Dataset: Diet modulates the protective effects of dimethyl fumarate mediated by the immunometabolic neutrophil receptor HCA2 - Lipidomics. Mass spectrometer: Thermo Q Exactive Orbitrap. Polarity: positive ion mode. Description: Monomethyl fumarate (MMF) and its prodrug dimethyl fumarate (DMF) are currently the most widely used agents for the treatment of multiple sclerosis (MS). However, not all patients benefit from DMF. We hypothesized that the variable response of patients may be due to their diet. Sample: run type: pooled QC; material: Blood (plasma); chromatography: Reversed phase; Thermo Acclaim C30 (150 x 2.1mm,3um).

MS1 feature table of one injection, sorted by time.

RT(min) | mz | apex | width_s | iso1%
22.42 | 1007.9047 | 1.3e5 | 13 | 76
22.42 | 1213.0009 | 1.1e5 | 8 | 75
22.42 | 841.8025 | 9.0e4 | 10 | -
22.42 | 836.8486 | 8.6e4 | 12 | 69
22.44 | 925.8633 | 1.4e6 | 11 | 67
22.44 | 920.9082 | 9.5e5 | 10 | 66
22.47 | 621.6231 | 7.9e5 | 10 | 50
22.47 | 675.6689 | 1.0e5 | 11 | 42
22.50 | 899.8475 | 8.9e5 | 8 | 57
22.50 | 894.8925 | 5.1e5 | 8 | 63
22.50 | 1016.9665 | 4.1e5 | 13 | 73
22.50 | 649.6556 | 1.8e5 | 8 | 45
22.50 | 1068.9982 | 1.3e5 | 11 | 79
22.50 | 914.9379 | 8.7e4 | 91 | -
22.53 | 990.9510 | 7.7e5 | 10 | 66
22.53 | 995.9067 | 3.8e5 | 10 | 74
22.53 | 1021.9220 | 2.1e5 | 13 | 78
22.53 | 1042.9821 | 2.0e5 | 11 | 80
22.53 | 1047.9357 | 1.1e5 | 11 | 76
22.55 | 1095.0142 | 2.3e5 | 10 | 75
22.55 | 1099.9701 | 1.2e5 | 8 | 73
22.58 | 965.9372 | 2.4e5 | 10 | 34
22.58 | 969.8911 | 2.0e5 | 10 | 66
22.58 | 939.8806 | 1.0e5 | 9 | 59
22.58 | 885.9024 | 1.0e5 | 67 | 69
22.63 | 1331.2612 | 3.2e5 | 9 | 109
22.63 | 1336.2147 | 9.4e4 | 7 | 101
22.66 | 1004.9658 | 1.3e5 | 13 | 70
22.66 | 1030.9814 | 1.0e5 | 13 | 77
22.73 | 979.9103 | 1.6e5 | 16 | 73
22.73 | 974.9559 | 1.3e5 | 16 | 72
22.75 | 953.8948 | 3.8e5 | 10 | 68
22.75 | 948.9398 | 2.8e5 | 10 | 70
22.75 | 675.6700 | 1.2e5 | 10 | 48
22.78 | 1101.9850 | 1.2e5 | 11 | 81
22.80 | 927.8782 | 3.0e5 | 9 | 66
22.80 | 1044.9979 | 2.6e5 | 12 | 72
22.80 | 1097.0294 | 2.1e5 | 11 | 79
22.80 | 1071.0135 | 2.1e5 | 12 | 81
22.80 | 649.6551 | 2.1e5 | 9 | 46
22.80 | 922.9230 | 1.6e5 | 9 | 71
22.80 | 1049.9535 | 1.5e5 | 12 | 76
22.83 | 1018.9824 | 2.9e5 | 9 | 71
22.83 | 1023.9370 | 1.5e5 | 10 | 71
22.83 | 913.9343 | 1.3e5 | 91 | -
22.83 | 1075.9684 | 1.1e5 | 12 | 89
22.85 | 1123.0454 | 2.1e5 | 9 | 75
22.85 | 1128.0008 | 1.2e5 | 9 | 89
22.88 | 992.9652 | 1.6e5 | 10 | 65
22.95 | 1111.0448 | 8.6e4 | 10 | 72
22.97 | 1085.0284 | 8.6e4 | 11 | 83
23.10 | 1125.0599 | 2.5e5 | 9 | 80
23.10 | 1073.0289 | 2.4e5 | 10 | 74
23.10 | 1130.0151 | 1.6e5 | 9 | 71
23.10 | 1077.9849 | 1.3e5 | 10 | 77
23.10 | 981.9251 | 9.6e4 | 9 | 66
23.12 | 1099.0445 | 2.3e5 | 13 | 81
23.12 | 1103.9997 | 1.5e5 | 13 | 74
23.12 | 941.9645 | 1.2e5 | 118 | 73
23.14 | 1047.0129 | 1.5e5 | 10 | 64
23.14 | 955.9086 | 1.0e5 | 7 | 65
23.22 | 1020.9963 | 1.7e5 | 10 | 70
23.22 | 1025.9512 | 1.0e5 | 10 | 66
23.39 | 1127.0754 | 1.6e5 | 13 | 76
23.39 | 1132.0304 | 9.6e4 | 13 | 83
23.41 | 1101.0600 | 1.8e5 | 11 | 75
23.41 | 1106.0157 | 1.2e5 | 10 | 75
23.55 | 969.9964 | 1.1e5 | 142 | -
23.77 | 998.0285 | 8.9e4 | 170 | -
23.82 | 978.8043 | 8.8e4 | 598 | -
24.00 | 845.4956 | 9.2e4 | 860 | -
24.23 | 695.5767 | 1.6e5 | 6 | -
24.54 | 695.5765 | 1.9e5 | 6 | 50
24.54 | 671.5765 | 9.9e4 | 10 | -
24.96 | 690.6212 | 1.3e5 | 9 | -
25.02 | 695.5763 | 4.3e5 | 6 | 47
25.02 | 874.7894 | 3.7e5 | 6 | 61
25.02 | 876.8041 | 3.6e5 | 6 | 58
25.02 | 900.8050 | 2.6e5 | 6 | 52
25.02 | 879.7443 | 2.3e5 | 6 | 58
25.02 | 881.7601 | 2.2e5 | 8 | 58
25.02 | 898.7914 | 2.0e5 | 8 | 58
25.02 | 671.5764 | 1.8e5 | 8 | -
25.02 | 872.7741 | 1.8e5 | 8 | 55
25.02 | 848.7732 | 1.6e5 | 6 | 52
25.02 | 905.7603 | 1.5e5 | 6 | 61
25.02 | 903.7458 | 1.4e5 | 8 | 63
25.02 | 877.7297 | 1.3e5 | 6 | 60
25.02 | 577.5208 | 9.2e4 | 6 | -
25.02 | 853.7292 | 9.2e4 | 8 | 53
26.39 | 695.5760 | 9.0e4 | 14 | 52
27.60 | 685.4371 | 1.1e5 | 875 | -
31.26 | 621.5622 | 1.1e5 | 768 | -
33.34 | 578.5772 | 8.9e4 | 700 | -
33.47 | 565.4996 | 9.5e4 | 766 | -
33.89 | 649.5934 | 9.1e4 | 753 | -
34.29 | 876.8004 | 1.8e5 | 5 | -
34.29 | 874.7853 | 1.3e5 | 5 | 60
34.29 | 900.8022 | 1.0e5 | 7 | 62
34.29 | 369.3511 | 9.5e4 | 5 | -
